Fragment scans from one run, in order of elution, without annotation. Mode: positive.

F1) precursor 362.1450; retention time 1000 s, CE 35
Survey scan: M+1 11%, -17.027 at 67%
+++ >30%: 137.154,164.861,182.980. ++ 5-30%: 180.158,199.934.

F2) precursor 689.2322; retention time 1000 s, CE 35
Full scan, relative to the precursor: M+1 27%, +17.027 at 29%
+++ >30%: 396.925,533.757,645.025,671.170. ++ 5-30%: 322.153,364.248,367.429,394.654,403.180,666.064.

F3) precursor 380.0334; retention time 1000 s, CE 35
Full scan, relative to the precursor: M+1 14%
+++ >30%: 311.944.

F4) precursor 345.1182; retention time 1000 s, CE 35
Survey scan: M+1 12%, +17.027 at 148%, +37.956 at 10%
+++ >30%: 327.035. ++ 5-30%: 255.928,257.047,277.140,285.343,299.236,315.269,317.190,328.127,336.082.

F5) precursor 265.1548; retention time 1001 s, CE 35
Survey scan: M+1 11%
+++ >30%: 177.095,248.122. ++ 5-30%: 114.145,152.151,206.113.

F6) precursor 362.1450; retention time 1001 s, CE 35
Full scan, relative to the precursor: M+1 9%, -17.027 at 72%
+++ >30%: 137.081,182.956. ++ 5-30%: 180.093,200.015.

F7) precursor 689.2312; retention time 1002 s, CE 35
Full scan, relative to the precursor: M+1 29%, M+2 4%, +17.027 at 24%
+++ >30%: 273.251,421.658,527.174,645.196,671.146. ++ 5-30%: 312.231,539.224,586.559,608.492,639.976.

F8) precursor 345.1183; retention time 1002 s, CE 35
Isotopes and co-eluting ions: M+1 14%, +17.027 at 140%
+++ >30%: 271.001,296.182,308.905,317.674,325.935,327.127,335.152. ++ 5-30%: 242.222,243.115,247.299.

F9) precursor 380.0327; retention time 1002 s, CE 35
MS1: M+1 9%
+++ >30%: 311.948.

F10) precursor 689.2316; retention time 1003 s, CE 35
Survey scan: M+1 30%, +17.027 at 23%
+++ >30%: 274.243,436.121,645.269,671.164. ++ 5-30%: 399.328,508.653,557.231,573.651,615.265,642.691.

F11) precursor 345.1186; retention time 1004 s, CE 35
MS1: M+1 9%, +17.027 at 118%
+++ >30%: 299.374,327.144,328.349. ++ 5-30%: 129.027,183.181,239.898,285.182,297.331,333.798,335.813.

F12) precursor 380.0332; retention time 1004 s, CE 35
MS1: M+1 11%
+++ >30%: 311.974.

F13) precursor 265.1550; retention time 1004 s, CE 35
+++ >30%: 177.102,248.115. ++ 5-30%: 114.139,152.164,206.202.

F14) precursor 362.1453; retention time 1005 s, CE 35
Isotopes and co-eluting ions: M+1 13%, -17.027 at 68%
+++ >30%: 137.100,164.905,182.907. ++ 5-30%: 180.060,200.098.

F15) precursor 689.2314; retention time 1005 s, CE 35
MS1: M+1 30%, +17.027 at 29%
+++ >30%: 273.208,274.068,405.211,406.092,435.191,436.046,556.119,670.998. ++ 5-30%: 298.127,629.804.

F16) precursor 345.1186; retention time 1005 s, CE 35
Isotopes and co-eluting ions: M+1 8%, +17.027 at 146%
+++ >30%: 285.193,317.393,327.195,335.654. ++ 5-30%: 245.218,254.017,271.994,291.238,298.736,316.312.

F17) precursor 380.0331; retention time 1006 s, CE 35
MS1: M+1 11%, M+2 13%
+++ >30%: 311.951.

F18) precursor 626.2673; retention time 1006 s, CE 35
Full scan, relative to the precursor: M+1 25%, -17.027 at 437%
+++ >30%: 285.017,324.940,413.249,414.281,445.935,446.752,486.681,607.312,608.315. ++ 5-30%: 381.173.

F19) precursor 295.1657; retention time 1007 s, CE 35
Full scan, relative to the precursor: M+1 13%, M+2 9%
+++ >30%: 207.039,278.122. ++ 5-30%: 182.078,236.199. + <5%: 115.123.

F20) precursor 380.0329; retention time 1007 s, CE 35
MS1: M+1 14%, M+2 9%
+++ >30%: 311.950.

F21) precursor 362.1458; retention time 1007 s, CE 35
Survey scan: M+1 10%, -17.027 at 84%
+++ >30%: 137.102,164.813,183.050. ++ 5-30%: 180.154,200.051. + <5%: 344.160.

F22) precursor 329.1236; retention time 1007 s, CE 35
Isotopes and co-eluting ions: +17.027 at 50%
+++ >30%: 253.014,298.245,311.246. ++ 5-30%: 175.104,209.117,250.961,255.064,285.078,286.192,320.113.

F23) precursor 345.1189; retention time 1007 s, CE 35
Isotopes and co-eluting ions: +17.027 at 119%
+++ >30%: 276.144,327.248,336.090. ++ 5-30%: 189.134,198.074,237.916,241.133,261.080,283.203,299.114.

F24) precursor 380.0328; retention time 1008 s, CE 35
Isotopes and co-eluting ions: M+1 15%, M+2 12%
+++ >30%: 311.988.

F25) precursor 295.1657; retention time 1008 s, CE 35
+++ >30%: 207.094,278.133. ++ 5-30%: 114.123,182.089,236.119,248.990.

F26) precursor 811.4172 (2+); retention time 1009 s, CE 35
+++ >30%: 680.455,736.958. ++ 5-30%: 666.250,722.839,788.329,789.048,1066.461,1164.557,1165.568,1222.458.

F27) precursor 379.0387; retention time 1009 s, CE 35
+++ >30%: 310.021,310.969.

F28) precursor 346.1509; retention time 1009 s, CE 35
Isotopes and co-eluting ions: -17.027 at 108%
+++ >30%: 180.120,233.058,275.060. ++ 5-30%: 148.841,167.064,215.168,257.129,293.039,328.210,328.909.

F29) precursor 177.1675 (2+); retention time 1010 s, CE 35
+++ >30%: 168.628. ++ 5-30%: 151.105,203.281.

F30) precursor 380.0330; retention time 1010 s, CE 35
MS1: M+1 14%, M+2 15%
+++ >30%: 311.912.

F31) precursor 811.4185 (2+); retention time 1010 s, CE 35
+++ >30%: 680.241,736.789,737.551,788.507. ++ 5-30%: 666.174,680.990,722.792,793.634,1164.595,1165.552.

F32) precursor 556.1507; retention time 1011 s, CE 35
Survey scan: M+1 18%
+++ >30%: 273.086,434.909.

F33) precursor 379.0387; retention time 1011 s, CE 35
+++ >30%: 309.988,310.946.

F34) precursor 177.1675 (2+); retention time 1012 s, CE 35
+++ >30%: 168.709. ++ 5-30%: 151.166,203.204.

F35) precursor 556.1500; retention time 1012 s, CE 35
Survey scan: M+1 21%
+++ >30%: 273.068,434.940.

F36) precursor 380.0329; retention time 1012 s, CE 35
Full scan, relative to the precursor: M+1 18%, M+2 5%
+++ >30%: 311.962.

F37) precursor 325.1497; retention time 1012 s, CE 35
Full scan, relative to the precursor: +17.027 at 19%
+++ >30%: 269.150. ++ 5-30%: 163.134,268.155,306.991,308.157. + <5%: 181.091,282.145.

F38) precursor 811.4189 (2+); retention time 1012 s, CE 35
+++ >30%: 680.637,737.081. ++ 5-30%: 666.241,679.961,722.990,736.471,788.319,788.940,793.707,1165.544.

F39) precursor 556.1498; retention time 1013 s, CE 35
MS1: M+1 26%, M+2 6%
+++ >30%: 273.124,434.849.

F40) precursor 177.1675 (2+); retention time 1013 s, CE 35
+++ >30%: 168.659. ++ 5-30%: 151.080,203.248.

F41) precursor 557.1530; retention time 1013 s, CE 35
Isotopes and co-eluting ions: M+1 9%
+++ >30%: 273.129,274.136,435.942. ++ 5-30%: 434.978.

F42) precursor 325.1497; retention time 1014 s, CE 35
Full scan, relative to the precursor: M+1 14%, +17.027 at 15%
+++ >30%: 268.169,269.197. ++ 5-30%: 163.106,282.075,306.957,308.059.

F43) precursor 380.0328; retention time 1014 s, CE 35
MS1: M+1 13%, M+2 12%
+++ >30%: 311.948.

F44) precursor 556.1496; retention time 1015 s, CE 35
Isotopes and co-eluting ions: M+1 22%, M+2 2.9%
+++ >30%: 273.091,434.918.

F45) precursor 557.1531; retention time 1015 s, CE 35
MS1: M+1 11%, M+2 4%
+++ >30%: 273.084,274.069,435.953. ++ 5-30%: 435.095.

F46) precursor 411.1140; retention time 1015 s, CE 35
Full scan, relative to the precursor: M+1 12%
+++ >30%: 392.980,402.908. ++ 5-30%: 231.118,249.232,285.087,291.191,330.303,336.216,341.109,367.278.

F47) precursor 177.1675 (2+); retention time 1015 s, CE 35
+++ >30%: 168.683. ++ 5-30%: 151.130,203.268.

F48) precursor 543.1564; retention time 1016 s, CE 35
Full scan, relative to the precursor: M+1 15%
+++ >30%: 381.227. ++ 5-30%: 231.084,363.253,380.288,410.157,411.067,524.117,525.137. + <5%: 477.174.

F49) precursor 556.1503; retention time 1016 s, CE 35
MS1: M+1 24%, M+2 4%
+++ >30%: 273.101,434.903.

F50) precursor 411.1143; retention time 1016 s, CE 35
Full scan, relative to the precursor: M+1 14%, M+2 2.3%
+++ >30%: 393.046. ++ 5-30%: 201.127,228.209,231.158,235.004,291.067,308.217,313.029,379.292,383.166.

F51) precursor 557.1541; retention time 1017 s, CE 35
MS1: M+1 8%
+++ >30%: 273.083,274.111,435.950. ++ 5-30%: 435.101.

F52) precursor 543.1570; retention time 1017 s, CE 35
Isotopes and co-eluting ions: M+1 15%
+++ >30%: 381.003. ++ 5-30%: 231.181,410.919,438.137,467.119,510.206,521.424,524.255,525.694,530.991.

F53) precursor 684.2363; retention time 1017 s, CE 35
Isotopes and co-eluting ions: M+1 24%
+++ >30%: 231.016,375.049,392.942,410.919. ++ 5-30%: 213.030,248.942,356.965,363.060,392.243,410.200.

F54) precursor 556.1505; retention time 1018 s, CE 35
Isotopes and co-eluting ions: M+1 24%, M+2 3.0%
+++ >30%: 273.080. ++ 5-30%: 434.957.

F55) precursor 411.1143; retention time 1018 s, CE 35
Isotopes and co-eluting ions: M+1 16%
+++ >30%: 229.015,248.827,290.866,333.045,345.075,363.050,364.863,393.214. ++ 5-30%: 256.304,378.860.

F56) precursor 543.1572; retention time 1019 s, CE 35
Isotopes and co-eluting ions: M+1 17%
+++ >30%: 381.143. ++ 5-30%: 231.113,274.127,370.265,398.716,411.050,462.084,488.171,524.153,525.296.

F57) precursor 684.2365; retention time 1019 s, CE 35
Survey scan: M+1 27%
+++ >30%: 231.035,392.825,410.733. ++ 5-30%: 212.981,249.061,253.108,357.043,363.104,374.997,380.924.

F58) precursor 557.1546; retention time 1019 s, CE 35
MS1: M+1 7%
+++ >30%: 273.082,274.090. ++ 5-30%: 435.221,436.083.

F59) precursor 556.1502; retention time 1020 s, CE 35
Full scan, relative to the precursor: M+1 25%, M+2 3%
+++ >30%: 273.096. ++ 5-30%: 435.062.

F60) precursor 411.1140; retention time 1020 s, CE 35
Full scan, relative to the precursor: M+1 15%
+++ >30%: 249.042,392.683. ++ 5-30%: 290.845,309.148,323.336,327.124,333.049,338.722,350.955,357.145.

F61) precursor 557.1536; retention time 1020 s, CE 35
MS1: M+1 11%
+++ >30%: 273.082,274.098. ++ 5-30%: 436.003. + <5%: 435.007.

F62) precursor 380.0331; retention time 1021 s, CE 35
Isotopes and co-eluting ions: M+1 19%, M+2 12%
+++ >30%: 311.892.

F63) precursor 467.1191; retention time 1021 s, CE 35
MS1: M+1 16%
+++ >30%: 305.125. ++ 5-30%: 287.215,448.995. + <5%: 259.117.

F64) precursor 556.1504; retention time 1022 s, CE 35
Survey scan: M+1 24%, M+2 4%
+++ >30%: 273.084. ++ 5-30%: 434.948.

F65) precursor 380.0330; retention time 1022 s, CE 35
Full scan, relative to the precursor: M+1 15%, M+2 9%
+++ >30%: 311.944.

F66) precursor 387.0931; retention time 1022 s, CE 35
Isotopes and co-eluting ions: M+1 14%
+++ >30%: 351.038,368.945. ++ 5-30%: 127.049,175.164,213.080,230.915,249.081,312.219,333.053,350.413.

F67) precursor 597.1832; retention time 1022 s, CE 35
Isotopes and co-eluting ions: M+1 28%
+++ >30%: 459.096,525.079,561.069,578.872. ++ 5-30%: 441.098,476.935,483.242,512.967,543.113. + <5%: 446.993.

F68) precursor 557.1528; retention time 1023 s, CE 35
+++ >30%: 273.133,274.146. ++ 5-30%: 434.964,436.059.

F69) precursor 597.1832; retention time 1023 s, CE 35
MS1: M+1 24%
+++ >30%: 459.047,525.060,561.068,578.869. ++ 5-30%: 441.018,476.973,483.200,543.079. + <5%: 447.236.

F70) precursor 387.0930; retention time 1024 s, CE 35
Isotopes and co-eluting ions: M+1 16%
+++ >30%: 175.201,231.084,249.044,312.102,350.769,368.914. ++ 5-30%: 127.057,213.157,333.163,343.156.

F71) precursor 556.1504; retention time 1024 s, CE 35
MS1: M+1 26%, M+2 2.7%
+++ >30%: 273.080. ++ 5-30%: 393.859,434.900.

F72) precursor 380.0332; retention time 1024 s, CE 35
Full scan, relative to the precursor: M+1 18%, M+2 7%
+++ >30%: 311.976.

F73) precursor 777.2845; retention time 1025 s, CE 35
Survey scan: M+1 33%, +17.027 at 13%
+++ >30%: 596.161,654.753,705.827,759.173,760.403. ++ 5-30%: 562.843,606.468,637.092,683.418,694.525.

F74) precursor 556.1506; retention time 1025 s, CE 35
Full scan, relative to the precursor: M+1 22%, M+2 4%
+++ >30%: 273.073,434.986. ++ 5-30%: 393.840.

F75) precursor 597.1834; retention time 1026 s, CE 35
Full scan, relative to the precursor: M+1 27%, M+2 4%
+++ >30%: 459.140,525.021,560.999,578.987. ++ 5-30%: 441.012,476.971,483.217,512.935,543.111,578.378.

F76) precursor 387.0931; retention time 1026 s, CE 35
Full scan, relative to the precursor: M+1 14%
+++ >30%: 175.154,248.878,312.182,351.016,368.865. ++ 5-30%: 127.037,213.124,231.096,343.215,350.351.

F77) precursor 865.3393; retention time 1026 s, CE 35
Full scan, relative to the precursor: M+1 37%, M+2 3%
+++ >30%: 406.900,522.810,605.938,718.107,784.344,846.821. ++ 5-30%: 544.409,579.219,656.078,702.355.

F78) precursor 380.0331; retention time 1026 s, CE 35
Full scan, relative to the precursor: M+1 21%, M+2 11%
+++ >30%: 311.954.

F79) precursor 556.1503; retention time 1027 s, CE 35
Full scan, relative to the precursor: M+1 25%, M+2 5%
+++ >30%: 273.143,434.946. ++ 5-30%: 393.809.

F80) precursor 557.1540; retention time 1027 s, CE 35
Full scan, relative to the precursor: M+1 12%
+++ >30%: 273.164,274.157,435.135,436.006. ++ 5-30%: 394.985.

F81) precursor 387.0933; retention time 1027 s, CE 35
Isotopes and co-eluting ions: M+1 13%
+++ >30%: 248.929,343.199,350.804,369.115. ++ 5-30%: 127.132,175.178,213.153,230.966,312.152,368.446.

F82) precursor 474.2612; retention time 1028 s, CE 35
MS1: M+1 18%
+++ >30%: 222.123. ++ 5-30%: 165.152,236.208,456.270,457.244.

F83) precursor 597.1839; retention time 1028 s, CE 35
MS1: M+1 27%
+++ >30%: 435.168,458.921,525.021,561.099,578.883. ++ 5-30%: 310.153,385.138,477.022,513.092,553.590.

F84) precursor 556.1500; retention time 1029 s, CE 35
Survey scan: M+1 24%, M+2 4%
+++ >30%: 273.114,434.870. ++ 5-30%: 393.971.

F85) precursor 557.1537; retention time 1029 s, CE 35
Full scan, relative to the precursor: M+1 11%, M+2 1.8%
+++ >30%: 273.082,274.183,434.969,435.969. ++ 5-30%: 395.031.

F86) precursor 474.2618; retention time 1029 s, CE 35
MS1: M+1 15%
+++ >30%: 222.106. ++ 5-30%: 165.097,236.185,456.307,457.269.

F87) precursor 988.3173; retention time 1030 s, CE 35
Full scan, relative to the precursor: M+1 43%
+++ >30%: 498.349,516.860,553.398,610.907,679.533,772.444,826.010,857.301,867.358,970.266.

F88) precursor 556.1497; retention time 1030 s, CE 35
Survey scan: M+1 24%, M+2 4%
+++ >30%: 273.104,434.913. ++ 5-30%: 394.058.

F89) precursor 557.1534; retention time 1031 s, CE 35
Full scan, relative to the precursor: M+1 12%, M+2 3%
+++ >30%: 273.141,274.136,435.106,435.981. ++ 5-30%: 394.947.

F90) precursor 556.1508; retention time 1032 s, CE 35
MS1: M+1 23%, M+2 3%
+++ >30%: 273.103,434.871. ++ 5-30%: 393.876.

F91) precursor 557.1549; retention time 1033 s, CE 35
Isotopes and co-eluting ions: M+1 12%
+++ >30%: 273.100,274.168,435.914. ++ 5-30%: 434.915. + <5%: 394.998.

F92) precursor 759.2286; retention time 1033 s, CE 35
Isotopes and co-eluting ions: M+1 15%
+++ >30%: 287.167,288.255,289.101,448.890,450.080,451.015,597.068,612.048,613.078. ++ 5-30%: 741.292.

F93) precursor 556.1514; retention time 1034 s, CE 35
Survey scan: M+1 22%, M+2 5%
+++ >30%: 273.080. ++ 5-30%: 434.918.

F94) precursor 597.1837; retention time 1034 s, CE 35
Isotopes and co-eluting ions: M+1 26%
+++ >30%: 273.131,417.022,435.112. ++ 5-30%: 315.103,339.098,381.168,399.208,434.447,560.766,578.591.

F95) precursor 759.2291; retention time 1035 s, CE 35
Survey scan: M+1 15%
+++ >30%: 287.181,289.148,449.081,449.908,450.970,596.319,597.017,612.924,748.653. ++ 5-30%: 341.114.

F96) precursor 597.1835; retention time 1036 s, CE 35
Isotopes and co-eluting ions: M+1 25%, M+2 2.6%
+++ >30%: 273.171,417.013,434.993. ++ 5-30%: 315.095,339.095,381.091,399.240,459.035,579.097. + <5%: 297.169.

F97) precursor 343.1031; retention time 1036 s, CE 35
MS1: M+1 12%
+++ >30%: 229.241,272.837,283.087,299.254,325.151,326.163. ++ 5-30%: 222.228,255.156,279.225,315.173.

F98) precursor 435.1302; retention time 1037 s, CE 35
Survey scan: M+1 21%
+++ >30%: 273.135. ++ 5-30%: 417.062.

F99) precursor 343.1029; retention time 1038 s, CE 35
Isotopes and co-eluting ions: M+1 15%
+++ >30%: 316.087,325.288. ++ 5-30%: 217.141,223.192,229.255,230.060,237.093,283.103,284.289,298.156.

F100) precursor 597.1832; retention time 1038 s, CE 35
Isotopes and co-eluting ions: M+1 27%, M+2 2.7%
+++ >30%: 273.123,417.040,434.921. ++ 5-30%: 315.136,339.113,381.129,399.171,579.247. + <5%: 297.121,459.079.

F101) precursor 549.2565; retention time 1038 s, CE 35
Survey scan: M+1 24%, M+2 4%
+++ >30%: 207.168,224.911,386.716,531.084. ++ 5-30%: 189.185,345.384,368.124,496.027,536.906,542.917.

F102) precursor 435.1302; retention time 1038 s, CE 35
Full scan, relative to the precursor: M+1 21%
+++ >30%: 273.061. ++ 5-30%: 417.039.

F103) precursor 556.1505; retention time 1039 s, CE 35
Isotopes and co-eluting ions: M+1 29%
+++ >30%: 273.092. ++ 5-30%: 434.955.

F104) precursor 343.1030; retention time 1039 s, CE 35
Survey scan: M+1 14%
+++ >30%: 181.108,204.884,229.160,305.325,325.126. ++ 5-30%: 142.066,223.281,272.119,296.963,326.059.

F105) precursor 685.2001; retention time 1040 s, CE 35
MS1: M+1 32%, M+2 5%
+++ >30%: 325.000,342.701,486.703,504.776,522.521,648.982. ++ 5-30%: 641.554,648.352,666.585. + <5%: 487.417.

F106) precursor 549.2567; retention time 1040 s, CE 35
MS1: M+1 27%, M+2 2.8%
+++ >30%: 207.263,387.000,530.481,531.191,542.969. ++ 5-30%: 224.825,369.121,377.749,430.346,540.027.

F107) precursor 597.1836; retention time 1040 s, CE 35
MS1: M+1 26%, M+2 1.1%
+++ >30%: 273.180,417.235,434.873. ++ 5-30%: 274.242,297.220,315.098,339.143,381.139,399.114,579.095.

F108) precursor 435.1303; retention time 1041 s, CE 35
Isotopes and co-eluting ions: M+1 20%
+++ >30%: 273.188. ++ 5-30%: 297.165,315.100,339.123,369.136,399.244,417.164.

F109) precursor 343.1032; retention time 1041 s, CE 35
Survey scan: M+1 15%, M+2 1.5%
+++ >30%: 180.995,222.173,270.263,283.219,297.341,299.059,310.978,322.118,325.153,326.105.

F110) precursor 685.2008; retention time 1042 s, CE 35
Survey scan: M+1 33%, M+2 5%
+++ >30%: 324.955,342.391,342.995,486.810,504.653,522.590,648.894. ++ 5-30%: 521.900,666.016,666.656.

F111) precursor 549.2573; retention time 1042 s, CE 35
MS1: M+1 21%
+++ >30%: 207.150,367.150,386.900,530.938. ++ 5-30%: 499.382,504.374,521.344,527.651,532.044,536.865.

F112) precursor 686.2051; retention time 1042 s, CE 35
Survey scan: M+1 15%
+++ >30%: 324.744,342.864,343.930,487.914,505.968,523.838,649.836,667.890. ++ 5-30%: 325.982,523.027.

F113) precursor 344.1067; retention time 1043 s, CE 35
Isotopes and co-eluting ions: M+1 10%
+++ >30%: 147.082,165.122. ++ 5-30%: 180.205,182.065,262.960,276.109,298.254,311.993,326.205,327.203.

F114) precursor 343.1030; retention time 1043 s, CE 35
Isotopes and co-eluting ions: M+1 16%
+++ >30%: 181.137,191.074,203.137,222.102,223.081,229.226,283.244,325.061,326.131,331.031.

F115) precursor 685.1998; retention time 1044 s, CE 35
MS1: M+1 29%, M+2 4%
+++ >30%: 342.900,486.860,648.536. ++ 5-30%: 324.908,342.266,504.694,522.287,522.913,649.210,666.798.

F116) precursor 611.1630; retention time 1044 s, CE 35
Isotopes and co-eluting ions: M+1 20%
+++ >30%: 397.215,398.237,448.387,449.167. ++ 5-30%: 195.086,287.139,399.246,437.157,450.328,578.252.

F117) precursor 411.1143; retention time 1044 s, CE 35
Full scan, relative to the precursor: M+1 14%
+++ >30%: 144.169,162.137,230.968,352.735,365.089,392.863. ++ 5-30%: 127.105,351.294,372.106,401.670.

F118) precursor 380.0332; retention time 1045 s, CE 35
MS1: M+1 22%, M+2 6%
+++ >30%: 311.936.

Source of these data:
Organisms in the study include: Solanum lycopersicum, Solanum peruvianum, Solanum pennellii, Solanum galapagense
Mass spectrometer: LTQ-FT (Thermo Fisher Scientific)
Sample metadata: tissue: fruit; cultivar: LA1589; organism: Solanum pimpinellifolium
Project: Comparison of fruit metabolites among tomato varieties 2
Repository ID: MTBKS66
